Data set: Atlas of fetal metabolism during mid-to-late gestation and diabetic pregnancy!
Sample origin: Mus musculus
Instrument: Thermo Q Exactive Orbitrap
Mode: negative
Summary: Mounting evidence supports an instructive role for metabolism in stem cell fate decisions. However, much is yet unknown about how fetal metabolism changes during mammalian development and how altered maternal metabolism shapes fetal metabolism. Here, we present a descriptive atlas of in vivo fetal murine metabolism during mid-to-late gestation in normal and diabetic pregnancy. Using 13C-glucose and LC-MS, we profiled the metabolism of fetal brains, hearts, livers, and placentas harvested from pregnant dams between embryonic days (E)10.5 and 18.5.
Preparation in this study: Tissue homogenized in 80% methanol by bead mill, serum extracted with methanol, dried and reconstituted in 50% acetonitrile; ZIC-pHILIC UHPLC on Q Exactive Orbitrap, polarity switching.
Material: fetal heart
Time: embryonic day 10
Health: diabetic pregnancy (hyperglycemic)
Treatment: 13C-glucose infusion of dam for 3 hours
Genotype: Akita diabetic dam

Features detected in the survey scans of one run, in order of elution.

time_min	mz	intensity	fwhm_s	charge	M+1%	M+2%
5.05	136.0388	4.4e4	41	-	-	-
5.05	727.2476	3.5e4	19	-	-	-
5.05	393.0794	3.0e4	50	-	-	-
5.05	246.9607	2.1e4	38	-	-	-
5.05	158.0443	1.9e4	19	-	-	-
5.05	121.0462	1.8e4	31	-	-	-
5.10	716.2045	2.2e5	19	1	22	-
5.10	388.1174	1.2e5	44	1	21	-
5.10	199.0960	8.4e4	44	-	-	-
5.10	182.9543	8.4e4	65	-	-	-
5.10	516.1592	7.3e4	22	-	-	-
5.10	517.1439	7.2e4	22	-	-	-
5.10	112.9595	5.4e4	217	-	-	-
5.10	437.0372	4.8e4	50	-	-	-
5.10	738.1860	4.0e4	16	-	-	-
5.10	184.9316	3.5e4	75	-	-	-
5.10	77.0130	2.6e4	78	-	-	-
5.10	377.0354	2.5e4	50	-	-	-
5.10	185.0205	2.4e4	37	-	-	-
5.10	230.1025	2.3e4	19	-	-	-
5.10	88.0025	1.8e4	47	-	-	-
5.10	293.1750	1.7e4	28	-	-	-
5.15	199.0210	1.6e5	19	-	-	-
5.15	78.9570	1.1e5	16	-	-	-
5.15	537.0867	8.9e4	31	1	35	28
5.15	398.8685	7.9e4	25	-	-	-
5.15	637.0814	7.3e4	41	-	-	-
5.15	326.9488	6.5e4	25	-	-	-
5.15	938.2298	5.1e4	16	-	-	-
5.15	927.2915	3.9e4	16	-	-	-
5.15	271.0637	3.4e4	41	-	-	-
5.15	278.0693	3.2e4	37	-	-	-
5.15	79.9648	3.2e4	12	-	-	-
5.15	378.0698	3.0e4	37	-	-	-
5.15	173.0077	1.9e4	32	-	-	-
5.15	89.0413	1.8e4	110	-	-	-
5.21	599.1255	3.7e5	34	1	18	7
5.21	325.0352	1.7e5	28	-	-	-
5.21	422.0666	8.2e4	50	-	-	-
5.21	102.0181	7.6e4	47	-	-	-
5.21	121.0430	6.4e4	18	-	-	-
5.21	822.1549	5.3e4	35	-	-	-
5.21	370.0641	4.4e4	31	-	-	-
5.21	155.0447	3.6e4	41	-	-	-
5.21	236.9924	3.5e4	53	-	-	-
5.21	188.0632	3.3e4	41	-	-	-
5.21	222.0216	3.1e4	44	-	-	-
5.21	540.0969	2.7e4	22	-	-	-
5.21	340.0527	2.6e4	34	-	-	-
5.21	182.9780	2.2e4	28	-	-	-
5.26	407.0669	3.7e5	34	-	-	-
5.26	80.9728	3.3e5	28	-	-	-
5.26	399.1084	3.0e5	41	-	-	-
5.26	199.0487	2.4e5	41	-	-	-
5.26	124.9899	1.9e5	37	-	-	-
5.26	122.9742	1.5e5	56	-	-	-
5.26	198.9606	1.5e5	41	-	-	-
5.26	203.0295	1.4e5	25	-	-	-
5.26	199.0135	1.3e5	15	-	-	-
5.26	477.0582	1.2e5	41	1	17	-
5.26	323.0197	1.2e5	34	-	-	-
5.26	399.1162	1.0e5	41	-	-	-
5.26	406.0704	1.0e5	37	-	-	-
5.26	99.7707	9.9e4	41	-	-	-
5.26	229.1068	7.5e4	57	-	-	-
5.26	293.1134	5.1e4	47	-	-	-
5.26	199.2603	5.1e4	38	-	-	-
5.26	629.0936	3.4e4	37	-	-	-
5.26	588.1619	3.1e4	25	-	-	-
5.26	202.5311	3.1e4	28	-	-	-
5.26	339.0494	3.0e4	31	-	-	-
5.26	400.1707	3.0e4	31	-	-	-
5.26	249.1487	2.7e4	117	-	-	-
5.26	99.0067	2.6e4	18	-	-	-
5.26	172.9902	2.6e4	25	-	-	-
5.26	279.0976	2.3e4	44	-	-	-
5.26	132.1014	2.2e4	28	-	-	-
5.26	85.0028	2.1e4	28	-	-	-
5.26	409.0734	2.1e4	28	-	-	-
5.26	94.9915	2.0e4	34	-	-	-
5.26	429.0922	1.9e4	25	-	-	-
5.26	612.1679	1.8e4	31	-	-	-
5.26	121.0490	1.7e4	12	-	-	-
5.31	199.0803	7.2e4	25	-	-	-
5.31	399.2950	6.3e4	41	-	-	-
5.31	399.1386	5.9e4	21	-	-	-
5.31	425.0776	5.5e4	44	-	-	-
5.31	121.0325	4.8e4	73	-	-	-
5.31	182.8966	3.7e4	78	-	-	-
5.31	399.1473	3.3e4	18	-	-	-
5.31	606.1151	3.1e4	28	-	-	-
5.31	254.9943	3.1e4	50	-	-	-
5.31	297.1519	2.5e4	91	-	-	-
5.31	185.1165	1.7e4	28	-	-	-
5.31	172.9969	1.6e4	38	-	-	-
5.36	199.0240	2.8e5	38	-	-	-
5.36	199.0164	2.7e5	34	-	-	-
5.36	163.0598	2.4e5	37	-	-	-
5.36	398.9933	2.1e5	22	1	12	-
5.36	821.1523	2.1e5	34	-	-	-
5.36	199.0514	1.5e5	31	-	-	-
5.36	199.0591	1.2e5	16	-	-	-
5.36	78.9570	1.1e5	12	-	-	-
5.36	225.0330	1.1e5	47	-	-	-
5.36	843.1340	1.0e5	37	1	21	-
5.36	607.1116	9.8e4	37	1	26	-
5.36	182.9349	9.5e4	89	-	-	-
5.36	182.9874	9.1e4	31	-	-	-
5.36	259.1291	8.6e4	72	-	-	-
5.36	146.0807	7.3e4	35	-	-	-
5.36	399.1322	7.2e4	34	-	-	-
5.36	459.0481	6.8e4	31	-	-	-
5.36	399.0227	6.4e4	34	-	-	-
5.36	121.0140	5.9e4	37	-	-	-
5.36	577.1647	4.4e4	41	-	-	-
5.36	503.0544	4.3e4	35	-	-	-
5.36	434.1583	3.9e4	41	-	-	-
5.36	242.0772	3.6e4	28	-	-	-
5.36	833.1980	2.7e4	31	-	-	-
5.36	255.0500	2.7e4	34	-	-	-
5.36	412.1196	2.5e4	41	-	-	-
5.36	157.0604	2.2e4	25	-	-	-
5.36	234.0399	2.2e4	63	-	-	-
5.36	168.0570	2.0e4	82	-	-	-
5.41	199.0649	4.7e5	22	-	-	-
5.41	399.0538	2.7e5	41	-	-	-
5.41	187.0598	2.3e5	44	-	-	-
5.41	399.0593	2.1e5	38	-	-	-
5.41	199.0760	1.6e5	28	-	-	-
5.41	399.1626	1.5e5	22	-	-	-
5.41	810.2131	9.1e4	35	1	27	-
5.41	399.0461	8.9e4	37	-	-	-
5.41	182.9550	8.3e4	50	-	-	-
5.41	408.0710	8.0e4	31	-	-	-
5.41	399.1928	5.0e4	22	-	-	-
5.41	837.1200	3.9e4	34	-	-	-
5.41	76.9685	3.6e4	221	-	-	-
5.41	182.9456	3.4e4	62	-	-	-
5.41	798.1869	2.8e4	22	-	-	-
5.41	280.0678	2.4e4	41	-	-	-
5.41	76.0106	1.6e4	22	-	-	-
5.47	152.9943	4.5e5	44	-	-	-
5.47	610.1683	3.6e5	41	1	18	-
5.47	199.0547	2.3e5	34	-	-	-
5.47	199.0210	2.1e5	22	-	-	-
5.47	622.1110	1.8e5	41	1	28	-
5.47	298.9620	1.2e5	41	-	-	-
5.47	399.0381	6.3e4	41	-	-	-
5.47	680.1832	4.5e4	25	-	-	-
5.47	121.0234	3.7e4	80	-	-	-
5.47	387.1051	3.2e4	38	-	-	-
5.47	151.0147	3.1e4	37	-	-	-
5.47	208.0271	3.0e4	40	-	-	-
5.47	338.0308	2.8e4	13	-	-	-
5.47	224.0369	2.8e4	37	-	-	-
5.47	829.1377	2.3e4	25	-	-	-
5.47	107.0487	2.0e4	63	-	-	-
5.47	141.0542	1.9e4	47	-	-	-
5.52	199.0036	4.5e5	16	-	-	-
5.52	198.9990	3.5e5	70	-	-	-
5.52	576.1612	1.7e5	38	-	-	-
5.52	832.1954	9.8e4	41	-	-	-
5.52	632.1717	5.7e4	111	1	56	-
5.52	297.0137	5.7e4	56	-	-	-
5.52	510.1486	4.4e4	41	-	-	-
5.52	128.0702	4.0e4	38	-	-	-
5.52	144.0651	3.1e4	44	-	-	-
5.52	182.9774	2.8e4	64	-	-	-
5.52	821.2561	2.7e4	37	-	-	-
5.52	497.0581	2.7e4	37	-	-	-
5.52	224.0818	2.4e4	63	-	-	-
5.52	167.0525	2.4e4	60	-	-	-
5.52	239.0088	2.2e4	28	-	-	-
5.52	156.1016	2.1e4	64	-	-	-
5.57	199.1102	1.6e5	13	-	-	-
5.57	643.0896	1.0e5	47	-	-	-
5.57	265.0088	8.2e4	59	-	-	-
5.57	383.0454	7.2e4	28	-	-	-
5.57	324.0511	6.9e4	31	-	-	-
5.57	217.1070	6.1e4	78	-	-	-
5.57	254.5710	5.7e4	41	-	-	-
5.57	204.0291	5.3e4	104	-	-	-
5.57	303.0103	4.9e4	66	-	-	-
5.57	99.0071	4.3e4	44	-	-	-
5.57	102.0626	2.7e4	95	-	-	-
5.57	152.0702	2.6e4	120	-	-	-
5.57	191.0473	1.8e4	22	-	-	-
5.62	221.0184	4.4e5	56	-	-	-
5.62	243.0613	2.0e5	34	-	-	-
5.62	182.9545	8.5e4	86	-	-	-
5.62	443.0450	7.4e4	28	-	-	-
5.62	245.0657	3.5e4	50	-	-	-
5.62	212.0919	3.3e4	47	-	-	-
5.62	285.1334	2.8e4	31	-	-	-
5.62	109.0044	2.8e4	31	-	-	-
5.62	117.0672	2.6e4	19	-	-	-
5.62	854.1766	2.6e4	22	-	-	-
5.62	330.5827	2.6e4	25	-	-	-
5.62	865.1150	2.5e4	13	-	-	-
5.62	210.0758	2.4e4	37	-	-	-
